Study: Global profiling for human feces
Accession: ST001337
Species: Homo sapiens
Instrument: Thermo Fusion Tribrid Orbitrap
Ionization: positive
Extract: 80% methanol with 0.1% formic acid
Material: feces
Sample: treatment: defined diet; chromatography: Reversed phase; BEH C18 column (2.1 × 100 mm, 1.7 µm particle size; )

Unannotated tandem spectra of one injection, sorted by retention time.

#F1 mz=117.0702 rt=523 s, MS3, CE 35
{"peaks": {"83.312": 100.0,"91.659": 94.0}}

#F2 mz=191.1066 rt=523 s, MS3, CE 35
{"peaks": {"53.896": 29.1,"65.632": 32.7,"74.568": 26.9,"78.601": 31.5,"95.073": 27.9,"148.173": 55.3,"149.429": 29.7,"178.286": 100.0}}

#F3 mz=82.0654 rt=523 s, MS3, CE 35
{"peaks": {"51.628": 68.7,"55.055": 100.0,"62.354": 65.0,"72.748": 57.1,"75.465": 61.2,"82.065": 72.1}}

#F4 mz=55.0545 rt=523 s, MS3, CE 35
{"peaks": {"55.276": 100.0}}

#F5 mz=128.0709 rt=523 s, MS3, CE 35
{"peaks": {"128.043": 100.0}}

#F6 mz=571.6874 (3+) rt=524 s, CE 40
{"peaks": {"73.029": 10.1,"81.034": 3.0,"87.044": 24.4,"89.060": 100.0,"90.063": 2.5,"95.049": 4.6,"99.044": 4.6,"111.044": 4.8,"113.060": 3.6,"131.071": 2.2,"133.086": 36.4,"137.060": 3.6,"177.113": 5.9,"195.123": 2.2}}

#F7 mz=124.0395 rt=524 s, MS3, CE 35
{"peaks": {"53.039": 6.4,"53.161": 4.7,"78.034": 20.6,"80.050": 48.2,"96.045": 14.2,"124.039": 100.0}}

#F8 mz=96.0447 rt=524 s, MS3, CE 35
{"peaks": {"57.055": 4.7,"68.050": 9.7,"78.034": 19.3,"96.045": 100.0}}

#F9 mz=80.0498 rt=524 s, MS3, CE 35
{"peaks": {"53.039": 18.2,"73.715": 2.2,"80.050": 100.0}}

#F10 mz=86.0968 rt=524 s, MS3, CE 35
{"peaks": {"52.423": 100.0}}

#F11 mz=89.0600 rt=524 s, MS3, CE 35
{"peaks": {"71.656": 100.0,"75.709": 97.1}}

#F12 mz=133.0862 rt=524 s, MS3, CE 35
{"peaks": {"62.548": 42.2,"72.824": 37.4,"79.190": 38.2,"80.124": 44.0,"82.315": 44.8,"83.485": 39.7,"89.060": 100.0,"94.429": 39.9,"96.738": 43.6,"99.861": 46.4,"109.039": 39.0,"112.740": 42.3,"120.758": 43.1,"129.147": 38.2}}

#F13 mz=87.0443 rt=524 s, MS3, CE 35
{"peaks": {"60.077": 100.0,"74.300": 90.2}}

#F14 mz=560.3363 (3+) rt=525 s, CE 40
{"peaks": {"69.034": 2.4,"73.029": 11.6,"81.034": 3.5,"87.044": 26.0,"89.060": 100.0,"90.063": 2.8,"95.049": 5.5,"99.044": 4.3,"111.044": 4.6,"113.060": 3.4,"131.071": 2.4,"133.086": 32.8,"137.060": 3.4,"177.112": 4.5}}

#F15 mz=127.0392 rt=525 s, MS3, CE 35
{"peaks": {"50.066": 5.4,"53.039": 9.0,"98.724": 5.0,"100.073": 4.5,"109.029": 10.1,"127.039": 100.0}}

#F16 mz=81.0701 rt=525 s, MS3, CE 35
{"peaks": {"53.039": 88.2,"56.114": 57.0,"79.055": 93.2,"81.070": 100.0}}

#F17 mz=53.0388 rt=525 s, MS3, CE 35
{"peaks": {"51.023": 100.0,"53.039": 68.5}}

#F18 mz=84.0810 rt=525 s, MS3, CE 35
{"peaks": {"55.054": 5.2,"56.050": 40.1,"67.054": 3.9,"82.066": 6.4,"84.081": 100.0}}

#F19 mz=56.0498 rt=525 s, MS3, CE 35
{"peaks": {"50.172": 91.8,"51.277": 90.8,"51.700": 99.9,"51.728": 94.5,"52.435": 84.9,"52.622": 100.0,"52.928": 82.5}}

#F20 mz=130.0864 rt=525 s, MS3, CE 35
{"peaks": {"71.844": 94.7,"79.785": 100.0}}

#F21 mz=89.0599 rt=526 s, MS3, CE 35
{"peaks": {"64.284": 78.3,"70.993": 82.1,"73.310": 77.0,"73.388": 81.4,"73.972": 90.0,"74.986": 89.1,"76.453": 87.9,"77.822": 89.0,"81.226": 100.0,"81.796": 86.1,"83.033": 70.7,"84.287": 80.2,"89.062": 75.4}}

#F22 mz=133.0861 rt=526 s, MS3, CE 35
{"peaks": {"74.643": 83.3,"89.060": 100.0,"95.294": 65.5}}

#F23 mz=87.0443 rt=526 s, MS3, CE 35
{"peaks": {"51.363": 100.0,"85.093": 93.6}}

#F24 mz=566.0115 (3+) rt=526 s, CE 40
{"peaks": {"73.029": 10.4,"73.065": 2.4,"87.044": 26.4,"89.060": 100.0,"90.063": 2.7,"95.049": 4.5,"99.045": 3.7,"111.044": 3.8,"113.060": 2.9,"131.070": 2.9,"133.086": 45.3,"137.060": 2.6,"177.112": 8.0,"178.288": 4.4}}

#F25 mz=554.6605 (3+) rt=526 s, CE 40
{"peaks": {"69.034": 3.2,"73.029": 12.3,"81.034": 2.7,"83.049": 3.5,"87.044": 25.1,"89.060": 100.0,"95.049": 4.2,"99.044": 3.0,"111.044": 3.9,"113.060": 3.5,"133.086": 38.3,"137.061": 3.4,"177.112": 5.8,"178.283": 10.9}}

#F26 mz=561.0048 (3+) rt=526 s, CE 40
{"peaks": {"73.029": 10.4,"83.049": 2.7,"87.044": 26.7,"89.060": 100.0,"90.063": 6.0,"95.050": 4.5,"99.044": 2.9,"111.045": 4.2,"113.060": 2.9,"133.086": 39.4,"134.090": 4.2,"137.060": 3.2,"177.112": 5.5,"178.276": 3.6}}

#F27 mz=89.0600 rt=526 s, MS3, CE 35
{"peaks": {"63.728": 89.1,"64.995": 81.4,"65.094": 76.3,"65.131": 77.1,"67.505": 72.5,"68.924": 74.2,"72.624": 100.0,"77.017": 68.6,"83.721": 72.5,"85.521": 80.1,"86.581": 65.7}}

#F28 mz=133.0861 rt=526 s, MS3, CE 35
{"peaks": {"69.379": 51.7,"80.822": 56.2,"89.060": 100.0,"98.101": 51.8}}

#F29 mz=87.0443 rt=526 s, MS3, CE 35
{"peaks": {"54.798": 84.6,"56.732": 88.9,"56.845": 97.0,"57.595": 82.2,"59.277": 92.5,"66.605": 84.8,"72.074": 79.3,"73.166": 86.3,"73.574": 92.3,"73.878": 79.9,"77.349": 92.7,"81.721": 79.9,"83.831": 100.0,"85.190": 89.3}}

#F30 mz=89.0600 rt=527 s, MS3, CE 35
{"peaks": {"75.489": 100.0,"87.310": 97.5}}

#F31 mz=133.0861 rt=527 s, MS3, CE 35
{"peaks": {"68.907": 94.4,"103.047": 100.0,"117.780": 88.1}}

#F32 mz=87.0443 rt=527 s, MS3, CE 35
{"peaks": {"72.541": 100.0}}

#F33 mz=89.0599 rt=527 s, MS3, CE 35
{"peaks": {"81.714": 100.0}}

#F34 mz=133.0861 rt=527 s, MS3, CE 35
{"peaks": {"65.241": 83.7,"65.503": 87.8,"66.067": 82.6,"67.924": 82.2,"69.636": 88.9,"79.774": 95.5,"89.060": 90.5,"91.749": 82.6,"98.960": 94.9,"115.680": 93.0,"116.234": 93.2,"118.179": 84.8,"119.214": 100.0,"120.460": 82.8}}

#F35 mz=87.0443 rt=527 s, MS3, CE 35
{"peaks": {"54.414": 71.6,"55.101": 77.1,"59.340": 67.6,"67.065": 72.1,"67.848": 75.3,"68.803": 69.2,"69.273": 67.3,"75.914": 70.8,"78.930": 70.8,"79.010": 70.4,"79.634": 69.4,"80.866": 68.6,"85.201": 100.0,"85.359": 69.9}}

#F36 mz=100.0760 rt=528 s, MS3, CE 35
{"peaks": {"56.050": 50.0,"82.065": 10.9,"100.076": 100.0}}

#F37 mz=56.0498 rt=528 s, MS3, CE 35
{"peaks": {"56.050": 100.0}}

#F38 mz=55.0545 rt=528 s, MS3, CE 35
{"peaks": {"50.211": 83.6,"51.459": 79.2,"52.717": 100.0}}

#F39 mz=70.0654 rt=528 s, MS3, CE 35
{"peaks": {"59.724": 6.7,"70.065": 100.0}}

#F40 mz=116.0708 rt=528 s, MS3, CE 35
{"peaks": {"60.377": 100.0}}

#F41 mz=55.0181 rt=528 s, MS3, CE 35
{"peaks": {"51.143": 94.5,"51.525": 100.0,"51.695": 82.1,"52.004": 85.6,"52.587": 91.8}}

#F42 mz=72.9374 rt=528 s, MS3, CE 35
{"peaks": {"55.935": 66.6,"72.937": 100.0}}

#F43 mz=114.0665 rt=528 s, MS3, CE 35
{"peaks": {"50.667": 83.0,"58.467": 80.9,"64.852": 88.7,"107.666": 100.0}}

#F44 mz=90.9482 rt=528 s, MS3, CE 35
{"peaks": {"50.590": 65.4,"55.422": 72.8,"55.738": 78.2,"59.463": 68.6,"60.633": 69.3,"61.376": 63.8,"62.506": 66.1,"65.458": 68.2,"69.301": 100.0,"75.406": 66.7,"77.190": 64.0,"82.897": 63.9,"82.907": 74.5,"87.248": 71.0}}

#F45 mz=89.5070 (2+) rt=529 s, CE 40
{"peaks": {"55.935": 19.2,"65.227": 6.9,"72.045": 7.4,"72.081": 6.1,"72.937": 88.6,"77.999": 9.8,"78.289": 6.0,"87.004": 20.5,"97.101": 6.0,"99.949": 12.6,"113.964": 100.0,"131.974": 9.6,"178.269": 25.5,"178.289": 36.3}}

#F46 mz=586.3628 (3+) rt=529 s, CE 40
{"peaks": {"73.029": 9.2,"73.065": 3.6,"81.034": 3.4,"87.044": 25.6,"89.060": 100.0,"95.049": 5.4,"99.044": 3.4,"111.044": 5.3,"113.060": 4.7,"131.070": 2.5,"133.086": 39.4,"137.060": 3.1,"177.113": 6.8,"178.286": 2.9}}

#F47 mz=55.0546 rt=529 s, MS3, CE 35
{"peaks": {"50.895": 100.0,"51.521": 96.2,"52.679": 91.9}}

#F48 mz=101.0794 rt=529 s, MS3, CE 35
{"peaks": {"55.499": 100.0,"70.178": 89.8}}

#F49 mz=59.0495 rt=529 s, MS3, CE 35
{"peaks": {"51.713": 75.5,"53.794": 100.0,"54.277": 67.6,"56.428": 77.2,"56.956": 78.1}}

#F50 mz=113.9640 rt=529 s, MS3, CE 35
{"peaks": {"72.938": 100.0,"110.050": 26.0}}

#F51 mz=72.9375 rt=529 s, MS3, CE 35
{"peaks": {"55.935": 61.1,"72.938": 100.0}}

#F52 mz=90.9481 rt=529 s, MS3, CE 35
{"peaks": {"58.041": 43.0,"72.938": 100.0,"77.762": 49.1}}

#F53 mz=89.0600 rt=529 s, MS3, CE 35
{"peaks": {"66.122": 73.4,"66.949": 100.0,"73.655": 80.2,"75.982": 80.3,"77.950": 79.8,"78.323": 79.0,"83.168": 77.9,"86.079": 82.2}}

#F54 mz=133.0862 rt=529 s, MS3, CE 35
{"peaks": {"89.060": 100.0,"114.905": 57.1}}

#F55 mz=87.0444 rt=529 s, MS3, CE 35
{"peaks": {"50.247": 80.6,"51.735": 79.2,"52.018": 84.6,"52.253": 90.5,"53.542": 92.0,"56.923": 87.3,"56.941": 100.0,"59.520": 83.5,"62.441": 86.8,"62.450": 80.1,"70.444": 79.2,"70.812": 88.0,"76.678": 77.9,"85.331": 87.1}}

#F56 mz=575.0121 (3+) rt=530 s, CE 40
{"peaks": {"73.029": 11.5,"81.034": 2.6,"87.044": 25.8,"89.060": 100.0,"90.063": 2.6,"95.049": 4.9,"99.044": 4.1,"111.044": 3.9,"113.060": 3.5,"133.086": 35.9,"137.060": 3.3,"177.113": 4.7,"178.268": 2.6,"178.287": 6.7}}

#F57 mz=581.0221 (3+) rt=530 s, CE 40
{"peaks": {"73.029": 9.5,"81.034": 2.7,"87.044": 24.7,"89.060": 100.0,"90.063": 2.8,"95.049": 4.2,"99.044": 3.4,"111.044": 3.9,"113.060": 4.1,"131.070": 2.2,"133.086": 40.0,"134.090": 2.1,"137.060": 2.9,"177.112": 6.8}}

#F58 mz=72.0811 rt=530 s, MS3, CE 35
{"peaks": {"55.054": 16.8,"56.050": 12.6,"57.058": 24.2,"70.066": 17.9,"72.081": 100.0}}

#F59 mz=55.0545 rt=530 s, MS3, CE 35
{"peaks": {"52.025": 100.0}}

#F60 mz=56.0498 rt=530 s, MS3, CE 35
{"peaks": {"56.050": 100.0}}

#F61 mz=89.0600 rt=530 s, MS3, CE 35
{"peaks": {"82.600": 84.8,"83.510": 100.0,"84.694": 93.7,"86.208": 87.5}}

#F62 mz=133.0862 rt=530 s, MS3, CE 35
{"peaks": {"69.727": 81.2,"77.697": 91.1,"79.461": 75.0,"84.054": 77.3,"84.995": 80.6,"87.193": 74.9,"89.060": 100.0,"99.741": 75.5,"99.894": 82.1,"101.286": 74.8,"117.245": 79.6,"121.616": 83.4,"124.942": 81.7,"130.040": 76.2}}

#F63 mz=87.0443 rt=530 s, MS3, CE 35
{"peaks": {"50.156": 75.8,"53.858": 73.3,"54.357": 86.4,"55.445": 95.2,"55.610": 89.9,"58.132": 70.4,"59.808": 76.5,"64.705": 84.7,"70.240": 100.0,"73.400": 75.0,"73.573": 83.7,"80.072": 70.9,"82.168": 87.9,"85.258": 71.4}}

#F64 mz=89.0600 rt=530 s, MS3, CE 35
{"peaks": {"80.314": 100.0}}

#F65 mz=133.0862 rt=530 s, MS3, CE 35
{"peaks": {"64.886": 67.0,"89.061": 100.0}}

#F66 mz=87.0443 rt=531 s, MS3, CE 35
{"peaks": {"51.083": 100.0,"55.722": 92.6}}

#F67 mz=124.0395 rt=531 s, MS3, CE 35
{"peaks": {"78.034": 30.6,"80.050": 50.7,"96.045": 11.7,"124.040": 100.0}}

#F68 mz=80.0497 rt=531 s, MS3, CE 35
{"peaks": {"52.129": 2.3,"53.039": 17.9,"58.738": 2.4,"59.174": 2.2,"80.050": 100.0}}

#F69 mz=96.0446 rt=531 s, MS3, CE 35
{"peaks": {"68.050": 9.8,"78.034": 17.3,"96.044": 100.0}}

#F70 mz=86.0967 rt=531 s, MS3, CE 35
{"peaks": {"53.419": 98.8,"69.671": 97.0,"70.828": 100.0,"80.210": 89.6}}

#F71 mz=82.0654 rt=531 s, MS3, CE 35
{"peaks": {"50.564": 65.4,"55.055": 100.0}}

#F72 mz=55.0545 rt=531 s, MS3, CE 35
{"peaks": {"50.722": 92.9,"52.044": 100.0,"52.056": 95.2,"52.691": 91.3,"53.453": 77.1}}

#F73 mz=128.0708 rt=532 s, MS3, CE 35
{"peaks": {"55.840": 84.1,"89.172": 100.0}}

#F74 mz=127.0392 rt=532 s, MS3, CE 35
{"peaks": {"53.039": 11.9,"109.029": 11.1,"118.606": 5.7,"127.039": 100.0}}

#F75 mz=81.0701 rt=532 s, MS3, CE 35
{"peaks": {"53.039": 100.0,"79.055": 97.7}}

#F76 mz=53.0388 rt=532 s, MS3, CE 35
{"peaks": {"51.024": 100.0}}

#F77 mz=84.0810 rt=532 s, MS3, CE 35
{"peaks": {"55.055": 4.8,"56.050": 41.4,"77.546": 2.7,"82.065": 5.9,"84.081": 100.0}}

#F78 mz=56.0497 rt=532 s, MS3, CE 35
{"peaks": {"51.299": 95.5,"52.233": 92.6,"52.272": 94.7,"53.108": 79.9,"53.172": 100.0}}

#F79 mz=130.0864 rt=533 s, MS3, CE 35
{"peaks": {"53.563": 100.0}}

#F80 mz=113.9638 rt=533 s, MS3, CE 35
{"peaks": {"51.271": 12.2,"52.244": 11.5,"55.478": 11.4,"56.104": 11.8,"64.024": 13.0,"67.914": 10.8,"71.386": 11.3,"72.937": 100.0,"77.896": 11.1,"77.905": 11.5,"84.568": 12.7,"99.874": 10.9,"101.505": 11.1,"104.911": 12.4}}

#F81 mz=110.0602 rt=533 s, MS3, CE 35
{"peaks": {"59.140": 45.6,"69.662": 41.9,"110.061": 100.0}}

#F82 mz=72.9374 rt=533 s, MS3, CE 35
{"peaks": {"55.935": 31.7,"66.892": 29.0,"72.937": 100.0}}

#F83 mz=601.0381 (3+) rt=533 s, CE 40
{"peaks": {"69.034": 2.4,"73.029": 11.3,"73.065": 2.7,"81.034": 2.7,"87.044": 27.0,"89.060": 100.0,"90.063": 3.1,"95.049": 5.4,"99.044": 5.5,"111.044": 5.0,"113.060": 3.3,"133.086": 37.3,"137.060": 4.3,"177.112": 5.0}}

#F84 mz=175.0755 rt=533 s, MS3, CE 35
{"peaks": {"55.019": 4.7,"66.571": 4.4,"80.299": 4.7,"91.055": 12.2,"101.235": 4.7,"105.070": 4.9,"107.049": 6.9,"113.498": 4.4,"119.087": 5.5,"132.058": 6.5,"133.065": 44.9,"147.082": 14.2,"148.173": 8.0,"175.075": 100.0}}

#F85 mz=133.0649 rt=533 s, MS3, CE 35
{"peaks": {"72.984": 36.7,"79.055": 100.0,"95.049": 57.5,"103.054": 67.3,"105.070": 84.9,"133.064": 47.0}}

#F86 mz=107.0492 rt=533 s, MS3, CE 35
{"peaks": {"77.039": 100.0,"95.050": 60.7,"107.049": 77.4}}

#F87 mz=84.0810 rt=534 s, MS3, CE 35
{"peaks": {"67.805": 66.0,"70.326": 70.6,"77.433": 78.1,"84.082": 100.0}}

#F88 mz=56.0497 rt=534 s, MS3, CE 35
{"peaks": {"50.036": 100.0}}

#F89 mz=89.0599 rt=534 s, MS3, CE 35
{"peaks": {"57.799": 100.0,"63.934": 82.3,"75.679": 62.8,"77.358": 74.5,"78.550": 84.3,"82.747": 71.7}}

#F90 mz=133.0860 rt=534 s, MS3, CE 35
{"peaks": {"83.923": 39.4,"89.060": 100.0}}

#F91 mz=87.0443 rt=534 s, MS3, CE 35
{"peaks": {"53.412": 77.9,"55.070": 82.2,"55.272": 100.0,"58.991": 81.1,"62.939": 89.9,"65.330": 89.6,"66.015": 98.0,"67.007": 77.3,"67.797": 77.8,"69.005": 80.7,"72.556": 81.1,"73.853": 80.5,"82.796": 92.4,"85.309": 94.0}}
